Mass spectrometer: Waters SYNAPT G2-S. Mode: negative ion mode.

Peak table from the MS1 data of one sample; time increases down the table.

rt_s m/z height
14 273.882 3.4e2
15 340.866 4.4e2
15 507.807 3.4e2
15 392.850 3.4e2
18 321.857 7.0e2
24 421.810 4.4e2
24 306.919 4.3e2
26 244.880 4.2e2
27 186.930 6.5e2
27 528.862 3.8e2
29 586.855 6.7e2
29 582.879 5.8e2
31 368.890 3.5e2
35 390.893 3.8e2
36 397.861 5.3e2
36 254.915 5.2e2
38 184.877 2.4e3
38 164.927 9.8e2
38 186.874 9.0e2
38 166.866 4.9e2
39 333.059 3.7e3
39 259.006 5.2e2
39 156.896 3.8e2
39 366.027 3.4e2
40 144.870 2.8e3
40 146.867 2.5e3
40 171.006 1.7e3
40 241.011 1.7e3
40 303.001 1.6e3
40 280.020 1.5e3
40 258.038 1.4e3
40 316.980 1.2e3
40 198.808 7.9e2
40 177.845 7.6e2
40 167.998 6.1e2
40 304.999 5.6e2
40 154.898 3.7e2
41 259.022 3.4e3
41 211.001 1.6e3
41 193.816 1.6e3
41 96.970 1.4e3
41 289.032 1.2e3
41 179.842 8.6e2
41 141.868 6.6e2
41 143.865 4.5e2
42 152.996 2.9e3
42 407.095 2.8e3
42 334.078 2.6e3
42 287.053 1.5e3
42 140.012 1.3e3
42 158.847 1.1e3
43 78.959 3.3e3
43 106.981 2.5e3
43 601.065 2.3e3
43 566.993 1.5e3
43 251.017 1.5e3
43 368.060 1.4e3
43 239.017 1.3e3
43 211.040 1.1e3
43 81.953 9.7e2
43 212.023 9.0e2
43 170.997 7.5e2
44 711.991 3.3e3
44 151.985 3.0e3
44 127.051 2.7e3
44 225.054 2.4e3
44 911.028 2.3e3
44 235.039 2.3e3
44 114.020 2.2e3
44 148.007 2.1e3
44 120.012 1.9e3
44 254.034 1.7e3
44 895.056 1.6e3
44 729.960 1.6e3
44 279.027 1.6e3
44 209.067 1.5e3
44 119.035 1.5e3
44 433.056 1.5e3
44 101.025 1.4e3
44 165.041 1.2e3
44 80.965 9.7e2
44 75.009 8.0e2
44 208.985 8.0e2
46 377.084 2.7e3
46 302.051 2.4e3
46 298.023 2.4e3
46 196.028 2.3e3
46 179.056 2.0e3
46 295.035 1.8e3
46 282.027 1.6e3
46 330.997 1.5e3
46 477.994 9.1e2
46 324.092 8.9e2
46 220.082 7.3e2
46 217.030 5.4e2
46 342.048 4.4e2
47 243.062 2.9e3
47 743.939 1.9e3
47 290.088 1.8e3
47 382.099 1.8e3
47 309.075 1.6e3
47 225.088 1.5e3
47 129.020 1.3e3
47 189.034 1.0e3
47 311.037 1.0e3
47 379.082 1.0e3
47 170.045 9.4e2
47 203.067 8.3e2
47 71.014 7.4e2
47 199.071 6.7e2
47 260.022 6.5e2
48 359.158 2.8e3
48 315.023 2.0e3
48 142.051 1.6e3
48 163.040 1.3e3
48 183.963 1.2e3
49 241.092 1.6e3
49 247.044 1.6e3
49 265.048 1.4e3
49 327.064 1.4e3
49 131.047 1.2e3
49 341.109 1.0e3
49 260.998 4.7e2
50 266.075 3.6e3
50 111.020 2.6e3
50 257.112 2.5e3
50 104.036 2.3e3
50 186.039 2.0e3
50 226.070 1.9e3
50 337.013 1.7e3
50 269.124 1.5e3
50 223.034 9.8e2
50 287.105 8.8e2
50 248.054 8.0e2
50 244.060 7.9e2
50 218.023 7.5e2
50 93.046 6.5e2
51 216.031 3.1e3
51 156.028 1.8e3
51 114.056 1.5e3
51 349.998 1.5e3
51 334.023 1.4e3
51 172.986 1.3e3
51 327.969 1.1e3
51 182.044 1.0e3
51 292.002 7.7e2
51 142.012 7.3e2
51 270.036 6.9e2
52 308.960 3.3e3
52 360.974 2.7e3
52 376.948 2.7e3
52 213.085 2.3e3
52 130.088 1.7e3
52 444.934 1.7e3
52 528.895 1.6e3
52 324.935 1.2e3
52 240.973 1.1e3
52 680.844 9.9e2
52 428.960 9.2e2
52 336.007 8.8e2
52 222.050 8.7e2
52 137.036 8.5e2
52 628.829 8.1e2
52 352.005 7.6e2
52 848.768 7.4e2
52 349.060 6.2e2
52 146.029 5.6e2
52 284.019 5.5e2
52 281.073 5.1e2
52 434.855 5.0e2
52 200.000 4.4e2
52 463.966 4.0e2
52 435.965 4.0e2
52 433.020 3.8e2
53 145.098 3.5e3
53 176.044 2.2e3
53 131.083 1.9e3
53 320.033 1.7e3
53 392.921 1.5e3
53 460.908 1.2e3
53 512.921 1.2e3
53 403.995 1.2e3
53 596.883 1.0e3
53 544.871 9.6e2
53 832.788 9.4e2
53 334.921 9.2e2
53 908.767 8.1e2
53 327.992 8.1e2
53 388.020 8.0e2
53 252.047 8.0e2
53 748.831 7.7e2
53 395.981 7.4e2
53 696.818 7.3e2
53 102.957 6.9e2
53 864.739 6.4e2
53 932.727 6.0e2
54 636.818 3.3e3
54 196.947 3.3e3
54 652.791 3.1e3
54 280.908 3.0e3
